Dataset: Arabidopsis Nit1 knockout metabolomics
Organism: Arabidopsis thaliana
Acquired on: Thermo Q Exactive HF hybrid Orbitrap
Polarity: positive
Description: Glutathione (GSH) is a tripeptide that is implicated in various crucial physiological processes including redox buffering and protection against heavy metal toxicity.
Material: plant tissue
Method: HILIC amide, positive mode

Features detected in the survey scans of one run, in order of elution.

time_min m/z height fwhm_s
4.52 111.0555 8.5e5 16
4.52 231.1424 7.9e5 20
4.55 130.1592 3.6e6 29
4.55 170.1178 3.5e6 12
4.55 61.0400 1.2e6 22
4.55 559.1587 8.7e5 4
4.56 317.0639 3.2e6 7
4.56 538.2293 2.8e6 5
4.56 166.0726 2.3e6 6
4.56 92.0371 1.0e6 4
4.57 88.0759 3.4e6 6
4.57 279.1080 8.0e5 7
4.58 96.0446 7.8e5 5
4.59 296.1346 4.0e6 7
4.59 221.1211 8.8e5 5
4.60 146.0636 3.6e6 10
4.60 150.0777 1.0e6 7
4.62 386.1582 3.1e6 7
4.62 267.1443 2.8e6 8
4.62 284.1709 2.4e6 8
4.62 199.1444 2.4e6 7
4.62 301.0899 8.9e5 7
4.62 87.0806 8.5e5 7
4.63 399.1535 6.9e6 5
4.63 370.1843 2.3e6 7
4.63 379.0964 9.7e5 5
4.63 371.3276 8.2e5 4
4.64 162.0552 8.5e5 11
4.65 305.1002 6.8e6 3
4.65 289.1263 6.7e6 3
4.65 383.1795 6.1e6 5
4.65 144.9824 5.3e6 13
4.65 130.0501 3.3e6 12
4.65 217.0685 1.6e6 3
4.65 118.1228 1.4e6 2
4.65 219.1019 1.3e6 8
4.65 561.1744 1.1e6 6
4.65 233.0595 1.0e6 5
4.65 389.1580 8.0e5 7
4.65 373.1838 8.0e5 5
